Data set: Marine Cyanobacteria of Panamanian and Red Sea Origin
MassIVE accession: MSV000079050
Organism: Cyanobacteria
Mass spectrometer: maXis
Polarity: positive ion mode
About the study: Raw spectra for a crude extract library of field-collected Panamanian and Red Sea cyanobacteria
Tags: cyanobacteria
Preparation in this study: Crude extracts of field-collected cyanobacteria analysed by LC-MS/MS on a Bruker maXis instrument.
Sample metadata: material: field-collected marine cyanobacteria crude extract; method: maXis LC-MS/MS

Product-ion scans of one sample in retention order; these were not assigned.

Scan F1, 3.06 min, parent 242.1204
strong (>30%): 242.118
medium (5-30%): 79.871 94.064 103.055 105.068 107.048 123.077 127.004 131.053 163.036 217.771
weak (<5%): 113.963

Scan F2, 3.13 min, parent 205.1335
strong (>30%): 178.119 185.014 202.065 203.065 205.130
medium (5-30%): 106.075 167.102

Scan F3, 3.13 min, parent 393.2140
strong (>30%): 149.023 393.210
medium (5-30%): 113.133 150.025 167.031 191.940 209.080 211.091 222.112 305.672 361.992

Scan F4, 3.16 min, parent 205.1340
strong (>30%): 134.058 166.950 177.078 178.120 179.126 202.067 203.067 203.093
medium (5-30%): 128.060

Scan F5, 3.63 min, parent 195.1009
strong (>30%): 97.991 105.068 152.062 156.063 166.075 179.073 193.084 195.100
medium (5-30%): 71.016 120.996 161.052 167.071 180.090 192.077

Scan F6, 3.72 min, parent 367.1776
strong (>30%): 156.139 183.149
medium (5-30%): 157.139 184.155 333.018 365.158 365.197
weak (<5%): 87.009 138.063 155.046 183.093 185.157 255.010 307.143

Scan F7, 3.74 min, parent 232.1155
strong (>30%): 232.112
medium (5-30%): 217.090 230.102
weak (<5%): 84.048 105.070 156.138 189.070 189.132 195.139 205.086 216.080 218.089 229.072 229.123

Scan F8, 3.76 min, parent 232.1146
strong (>30%): 232.113
medium (5-30%): 217.091 219.071 230.096
weak (<5%): 67.996 113.065 140.070 163.052 191.082 201.048 207.133 216.088 218.089 225.110

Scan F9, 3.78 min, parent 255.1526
strong (>30%): 183.092 184.100 213.102 255.150
medium (5-30%): 93.058 120.083 149.095 167.079 168.082 185.104 212.094 214.105 241.087 253.138

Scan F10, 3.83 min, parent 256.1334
strong (>30%): 254.095
medium (5-30%): 213.103
weak (<5%): 45.072 149.100 177.122 185.084 197.122 209.093 216.125 241.102 253.088 254.052

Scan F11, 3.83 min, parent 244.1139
strong (>30%): 244.112
medium (5-30%): 72.879 94.068 99.080 126.053 138.129 165.049 181.117 203.114 205.138 228.081 229.089 240.055
weak (<5%): 202.105

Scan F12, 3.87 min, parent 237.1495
strong (>30%): 237.146
medium (5-30%): 183.079 221.122 235.094 235.124
weak (<5%): 107.093 115.108 133.036 134.070 149.101 162.020 172.077 197.082 227.102

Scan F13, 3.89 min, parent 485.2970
strong (>30%): 237.139 251.136 281.092 316.125 398.394 412.285 413.120 413.284 430.292 431.294 449.303 466.317 467.306 470.285

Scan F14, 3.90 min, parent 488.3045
strong (>30%): 161.132 195.103 219.083 229.069 251.132 262.117 265.136 412.293 413.271 430.290 433.223 470.289 476.791 486.271

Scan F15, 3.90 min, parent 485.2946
strong (>30%): 249.105 286.077 295.251 319.239 337.260 412.285 413.264 430.291 448.304 449.305 466.312 476.266 485.290
medium (5-30%): 455.686

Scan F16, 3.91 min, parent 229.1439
strong (>30%): 126.053 204.079 212.059 212.108 217.085 229.140
medium (5-30%): 121.067 135.115 145.100 170.098 202.078 210.037

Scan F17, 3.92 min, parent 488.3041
strong (>30%): 488.298
medium (5-30%): 180.139 209.134 249.112 255.122 291.150 335.086 380.169 412.290 413.268 414.264 448.186 452.244 470.290

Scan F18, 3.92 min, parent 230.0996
strong (>30%): 230.096
medium (5-30%): 126.055 202.079 212.066 217.086
weak (<5%): 63.926 144.045 161.072 189.069 211.059 212.097 216.083 218.087 228.081

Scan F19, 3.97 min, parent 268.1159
strong (>30%): 119.053 146.946 151.073 177.092 195.096 196.111 203.140 237.113 243.083 252.083 253.092 253.179 266.095 266.137

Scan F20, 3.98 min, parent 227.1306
strong (>30%): 126.053 163.111 208.034 209.119 212.063 225.104 227.127
medium (5-30%): 121.060 121.099 145.098 197.037 209.034 211.113 225.041

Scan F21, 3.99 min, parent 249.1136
strong (>30%): 249.110
medium (5-30%): 99.085 128.885 147.101 232.074 233.086 234.051 247.125
weak (<5%): 159.079 163.967 166.054 219.014 220.104 231.081

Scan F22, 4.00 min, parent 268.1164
strong (>30%): 123.117 153.054 156.068 171.114 205.993 211.123 228.097 237.109 253.088 266.099
medium (5-30%): 163.114

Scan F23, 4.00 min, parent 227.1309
strong (>30%): 125.057 127.112 135.116 145.103 163.111 164.122 181.125 208.033 209.118 210.126 212.064 225.103
medium (5-30%): 151.112 209.037

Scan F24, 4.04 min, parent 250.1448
strong (>30%): 234.049 248.106 248.141
medium (5-30%): 126.056 132.084 148.040 149.057 165.063 190.084 208.087 233.081 233.120 234.106 235.054

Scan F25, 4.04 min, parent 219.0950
strong (>30%): 219.092
medium (5-30%): 105.068
weak (<5%): 107.046 177.049 185.062 198.103 208.107 216.079 217.084

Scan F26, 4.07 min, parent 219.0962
strong (>30%): 147.105 148.110 160.111 165.069 190.122 201.170 217.095 217.117

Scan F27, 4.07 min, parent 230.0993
strong (>30%): 126.054 230.096
medium (5-30%): 144.067 157.106 181.873 187.032 188.088 194.090 199.095 202.077 204.082 211.058 212.067 216.078

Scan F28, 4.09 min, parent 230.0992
strong (>30%): 230.097
medium (5-30%): 106.030 126.053 144.029 197.041 197.066 200.056 202.079 211.057 212.064 216.099 217.088 228.095 228.174

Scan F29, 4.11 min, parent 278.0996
strong (>30%): 278.097
medium (5-30%): 156.063 244.113 276.135 276.197
weak (<5%): 105.073 145.075 173.134 181.116 250.140 264.137

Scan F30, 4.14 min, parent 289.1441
strong (>30%): 289.141
medium (5-30%): 100.076 155.103 194.994 227.147 229.120 235.116 241.107 248.019 249.762 287.127 287.159

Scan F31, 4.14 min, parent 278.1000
strong (>30%): 278.097
medium (5-30%): 143.029 276.148
weak (<5%): 91.964 169.211 193.138 195.064 196.776 200.127 221.130 237.037 237.077 238.978 263.128

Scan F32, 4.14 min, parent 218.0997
strong (>30%): 218.096
medium (5-30%): 105.069 117.041 131.005 190.121 200.050 202.062 203.069 203.146
weak (<5%): 146.103 159.112 198.049 199.039 205.117

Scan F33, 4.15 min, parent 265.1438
strong (>30%): 123.117 137.130 142.059 147.114 159.062 165.127 207.134 220.175 221.020 233.139 249.156 253.085 263.124 263.161

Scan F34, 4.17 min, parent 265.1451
strong (>30%): 119.067 145.104 154.003 183.087 193.207 195.095 207.137 219.173 221.094 236.102 249.057 253.090 263.124 263.161

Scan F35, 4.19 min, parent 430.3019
strong (>30%): 337.256 412.284 413.287 430.297
medium (5-30%): 157.098 159.116 161.133 199.148 213.163 225.163 227.143 319.243 338.258 393.199

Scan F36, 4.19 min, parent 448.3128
strong (>30%): 337.252 412.284 413.287 430.292
medium (5-30%): 107.085 145.102 171.116 199.147 209.133 211.148 227.146 227.184 319.242 431.296

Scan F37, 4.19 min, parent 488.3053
strong (>30%): 488.298
medium (5-30%): 412.283 413.271 414.269 430.296 431.295 470.286 485.793 486.255
weak (<5%): 155.088 337.254 395.251 448.308 485.290

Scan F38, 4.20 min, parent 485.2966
strong (>30%): 337.252 412.285 430.293 466.316 470.289 485.290
medium (5-30%): 227.143 227.179 319.242 413.271 431.299 448.309 467.324 476.285

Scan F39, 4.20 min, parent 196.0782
strong (>30%): 178.065 196.076
medium (5-30%): 126.977 127.085 135.120 151.055 169.067 170.050 173.057 177.056 178.121 179.066 192.081
weak (<5%): 153.133

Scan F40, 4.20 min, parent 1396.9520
strong (>30%): 430.294 448.306 466.316 931.625 932.627
medium (5-30%): 412.285 413.286 431.297 432.303 449.308 467.320 468.320 933.630
weak (<5%): 934.623

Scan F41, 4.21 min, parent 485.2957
strong (>30%): 261.106 337.252 412.285 430.292 448.308 466.317 470.283 476.285 485.291
medium (5-30%): 209.128 338.253 413.282 414.289 483.242

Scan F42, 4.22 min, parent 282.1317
strong (>30%): 282.128
medium (5-30%): 210.091 280.115
weak (<5%): 109.101 136.044 168.090 181.035 183.152 213.036 221.116 251.063 262.139 267.104 278.100

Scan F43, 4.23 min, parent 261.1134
strong (>30%): 261.110
medium (5-30%): 142.047 163.148 173.069 210.103 214.120 228.101 241.147 244.104 245.120 247.099 247.136 259.128
weak (<5%): 101.057

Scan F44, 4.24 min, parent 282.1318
strong (>30%): 267.103 280.111
medium (5-30%): 109.063 149.077 164.035 188.067 195.063 221.185 224.139 240.087 253.016 266.096 268.269 269.154

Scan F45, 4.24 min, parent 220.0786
strong (>30%): 220.076
medium (5-30%): 144.045 202.065 203.071 217.085 218.096
weak (<5%): 73.066 116.047 149.020 159.044 177.071 179.000 188.070 201.054

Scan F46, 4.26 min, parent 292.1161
strong (>30%): 121.104 131.087 142.085 159.119 179.107 188.067 218.117 219.177 251.056 277.092 279.098 290.071 290.108 290.148

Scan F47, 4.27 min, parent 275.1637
strong (>30%): 99.940 105.072 143.085 145.104 171.003 188.020 220.078 227.123 255.173 257.187 260.158 273.052 273.141 275.162

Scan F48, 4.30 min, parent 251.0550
strong (>30%): 234.051
medium (5-30%): 235.053 251.053
weak (<5%): 85.103 105.072 202.076 209.113 226.078 232.041 233.037 233.056 236.053 237.049 249.139

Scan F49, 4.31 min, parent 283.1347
strong (>30%): 135.082 254.150 267.102 281.133
medium (5-30%): 160.845 202.189 224.136 247.245 249.200 257.117 268.103 269.082 270.080 280.108

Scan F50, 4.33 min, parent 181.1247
strong (>30%): 181.122
medium (5-30%): 105.073 106.976 121.063 130.077 133.066 135.121 137.060 139.075 147.042 156.138 163.114 166.039 179.070

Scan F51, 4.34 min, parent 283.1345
strong (>30%): 149.058 223.134 268.107 280.107 281.116 281.174
medium (5-30%): 88.921 161.097 171.157 211.128 227.198 235.077 242.107 247.138

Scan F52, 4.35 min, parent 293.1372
strong (>30%): 105.070 121.110 149.123 157.108 168.077 177.175 195.219 217.119 243.081 251.052 252.150 269.103 277.089 291.124

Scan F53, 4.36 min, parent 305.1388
strong (>30%): 143.088 146.093 147.117 149.097 155.120 178.182 179.145 192.107 203.060 227.075 242.103 256.027 257.122 265.069

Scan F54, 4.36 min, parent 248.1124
strong (>30%): 234.048
medium (5-30%): 149.061 169.053 177.094 228.077 230.096 233.117 246.092 246.126 248.109
weak (<5%): 105.037 162.192 230.151 246.226

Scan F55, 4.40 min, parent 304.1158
strong (>30%): 304.112
weak (<5%): 142.124 181.095 205.125 219.069 221.094 248.204 263.049 274.128 281.180 283.178 302.094 302.229 302.279

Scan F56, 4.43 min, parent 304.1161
strong (>30%): 304.113
weak (<5%): 139.070 145.100 147.045 157.105 162.129 165.091 189.047 191.074 228.131 250.077 267.156 283.074 302.098

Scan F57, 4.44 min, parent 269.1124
strong (>30%): 269.110
medium (5-30%): 141.068 177.096 187.149 193.080 203.940 211.209 220.078 223.128 227.060 253.082 266.058 266.096 267.106

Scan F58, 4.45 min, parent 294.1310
strong (>30%): 292.109 294.127
medium (5-30%): 227.123 281.118
weak (<5%): 46.075 117.059 121.067 201.875 253.092 255.080 264.054 273.051 279.102 280.071

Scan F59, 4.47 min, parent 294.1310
strong (>30%): 294.128
medium (5-30%): 277.174 278.093 281.120 292.115
weak (<5%): 105.073 122.097 134.112 227.120 249.112 251.047 255.074 266.096 282.121

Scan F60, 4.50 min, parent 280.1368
strong (>30%): 196.076 207.103 209.082 210.090 211.097 222.128 234.129 237.116 252.138 278.097
medium (5-30%): 222.094 224.140 267.103 278.135
